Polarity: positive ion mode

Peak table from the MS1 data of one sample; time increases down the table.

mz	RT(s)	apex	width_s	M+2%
686.663	1050	3.2e1	3	-
656.604	1050	3.2e1	11	-
583.604	1050	2.9e1	13	-
421.334	1050	2.6e1	8	-
938.767	1050	1.3e1	5	-
574.531	1051	4.2e1	15	-
526.534	1051	3.5e1	6	-
563.528	1051	3.5e1	8	-
686.653	1051	3.5e1	4	-
551.541	1051	2.9e1	7	-
482.480	1051	1.6e1	4	-
365.890	1051	1.6e1	4	-
519.478	1051	1.5e1	7	-
688.673	1051	4.2e1	15	-
612.548	1051	2.7e1	5	-
684.642	1051	2.4e1	5	-
838.839	1051	1.9e1	5	-
703.698	1051	1.8e1	4	-
691.496	1051	1.8e1	4	-
603.566	1052	4.7e1	10	-
565.548	1052	4.4e1	6	-
510.496	1052	4.1e1	3	-
1022.647	1052	3.8e1	5	-
304.976	1052	3.7e1	13	-
617.581	1052	3.1e1	13	-
508.481	1052	2.7e1	15	-
682.620	1052	2.6e1	6	-
719.727	1052	2.1e1	11	-
652.664	1052	5.5e1	10	-
536.518	1052	4.6e1	7	-
567.560	1052	3.1e1	5	-
706.725	1052	2.6e1	4	-
170.097	1052	1.4e1	4	-
259.149	1052	1.2e1	7	-
602.562	1053	5.4e1	10	-
621.616	1053	3.4e1	5	-
603.555	1053	2.9e1	4	-
619.592	1053	2.7e1	5	-
712.676	1053	2.6e1	5	-
598.520	1053	2.2e1	5	-
616.582	1053	5.2e1	9	-
633.612	1053	3.9e1	17	-
229.145	1053	3.7e1	6	-
611.633	1053	3.1e1	5	-
639.661	1053	2.7e1	5	-
663.678	1053	2.7e1	3	-
506.469	1053	2.2e1	8	-
102.092	1053	2.2e1	5	-
514.525	1053	2.0e1	6	-
576.541	1054	5.8e1	12	-
676.669	1054	5.4e1	15	-
692.716	1054	3.8e1	4	-
546.504	1054	3.1e1	6	-
730.707	1054	2.3e1	7	-
492.446	1054	1.8e1	6	-
521.483	1054	1.7e1	4	-
527.534	1054	1.6e1	5	-
588.540	1054	5.1e1	6	-
542.549	1054	2.0e1	4	-
112.086	1054	1.8e1	6	-
664.675	1055	4.8e1	3	-
510.502	1055	3.8e1	9	-
399.314	1055	3.0e1	7	-
512.526	1055	3.0e1	10	-
628.584	1055	2.7e1	4	-
535.499	1055	2.6e1	9	-
496.487	1055	2.5e1	6	-
668.602	1055	2.5e1	5	-
645.625	1055	2.4e1	4	-
573.514	1055	2.3e1	4	-
484.486	1055	1.7e1	8	-
500.509	1055	1.1e1	4	-
413.275	1056	4.4e1	7	-
102.128	1056	3.9e1	10	-
674.646	1056	3.4e1	5	-
326.881	1056	3.0e1	11	-
100.112	1056	2.8e1	3	-
197.975	1056	2.3e1	5	-
520.482	1056	2.3e1	3	-
805.760	1056	1.5e1	4	-
638.652	1056	4.6e1	6	-
186.153	1056	3.2e1	6	-
589.544	1056	2.7e1	2	-
705.816	1056	1.9e1	5	-
359.241	1056	1.6e1	6	-
124.088	1056	1.3e1	7	-
562.524	1057	4.5e1	5	-
700.670	1057	4.5e1	6	-
558.502	1057	2.2e1	5	-
571.495	1057	1.9e1	7	-
401.940	1057	5.3e1	10	-
338.342	1057	3.8e1	4	-
686.652	1057	3.2e1	10	-
584.616	1057	2.9e1	3	-
559.379	1057	1.4e1	5	-
504.451	1057	1.4e1	5	-
938.764	1058	4.4e1	2	-
462.852	1058	3.0e1	7	-
781.192	1058	2.6e1	2	-
591.575	1058	2.5e1	2	-
780.880	1058	2.0e1	12	-
693.711	1058	1.7e1	5	-
494.474	1058	1.6e1	3	-
644.601	1058	4.3e1	5	-
530.841	1058	3.3e1	8	-
977.775	1058	2.0e1	4	-
712.663	1058	1.5e1	5	-
264.935	1058	1.3e1	4	-
602.565	1059	4.4e1	14	-
548.522	1059	3.9e1	5	-
1346.701	1059	2.8e1	8	-
1278.712	1059	2.7e1	4	-
787.837	1059	1.7e1	4	-
1178.767	1059	4.2e1	3	-
1006.742	1059	4.2e1	6	-
1222.742	1059	3.3e1	6	-
909.804	1059	3.2e1	4	-
679.687	1059	2.4e1	4	-
722.426	1059	2.1e1	7	-
1045.760	1059	2.1e1	6	-
1006.758	1060	5.8e1	5	-
975.835	1060	1.9e1	5	-
1126.757	1060	1.5e1	4	-
1343.728	1060	1.3e1	4	-
1107.725	1060	1.3e1	7	-
870.771	1060	5.2e1	12	-
945.847	1060	5.1e1	9	-
1246.753	1060	4.2e1	7	-
1314.751	1060	3.8e1	4	-
839.832	1060	2.5e1	5	-
1285.781	1060	2.4e1	5	-
1453.707	1060	1.9e1	7	-
523.499	1060	1.8e1	11	-
511.502	1060	1.3e1	3	-
632.610	1061	4.7e1	3	-
622.436	1061	4.5e1	8	-
522.502	1061	3.1e1	5	-
242.929	1061	2.4e1	4	-
641.598	1061	2.2e1	5	-
1007.744	1061	2.0e1	5	-
734.795	1061	5.2e1	3	-
630.595	1061	4.5e1	10	-
649.644	1061	4.1e1	8	-
1149.792	1061	3.1e1	5	-
600.541	1061	3.0e1	2	-
670.631	1061	2.9e1	4	-
1278.704	1061	2.6e1	7	-
586.520	1061	2.5e1	3	-
909.789	1061	2.3e1	6	-
599.530	1061	1.9e1	4	-
572.522	1061	1.8e1	3	-
681.702	1061	1.8e1	6	-
876.804	1061	1.7e1	7	-
653.680	1061	1.7e1	5	-
1179.768	1061	1.5e1	3	-
637.655	1062	3.5e1	3	-
1314.724	1062	3.0e1	4	-
1249.713	1062	2.4e1	10	-
446.896	1062	2.2e1	6	-
808.836	1062	1.9e1	4	-
767.781	1062	1.3e1	4	-
550.530	1062	5.0e1	9	-
587.524	1062	3.2e1	4	-
573.511	1062	2.5e1	8	-
1211.707	1062	1.7e1	5	-
690.691	1063	4.7e1	6	-
877.848	1063	4.5e1	3	-
1142.738	1063	3.6e1	3	-
510.495	1063	3.2e1	5	-
823.493	1063	3.2e1	4	-
623.630	1063	3.0e1	4	-
1216.767	1063	2.6e1	4	-
841.784	1063	2.3e1	6	-
635.879	1063	2.1e1	6	-
730.730	1063	2.0e1	5	-
718.827	1063	1.8e1	4	-
1100.723	1063	1.4e1	5	-
1129.757	1063	1.3e1	3	-
646.633	1063	5.6e1	9	-
548.515	1063	4.5e1	7	-
676.677	1063	4.3e1	6	-
614.562	1063	3.7e1	20	-
560.514	1063	3.4e1	10	-
615.553	1063	2.8e1	10	-
1353.742	1063	2.7e1	10	-
1149.810	1063	2.5e1	4	-
512.518	1063	2.3e1	8	-
338.342	1063	2.1e1	2	-
1347.697	1063	1.7e1	3	-
916.821	1063	1.5e1	4	-
582.601	1064	5.3e1	3	-
938.769	1064	5.3e1	7	-
616.573	1064	4.4e1	15	-
666.685	1064	4.1e1	3	-
577.544	1064	3.8e1	6	-
601.540	1064	2.7e1	10	-
659.626	1064	2.6e1	4	-
714.675	1064	2.4e1	4	-
703.685	1064	2.4e1	4	-
675.649	1064	2.3e1	5	-
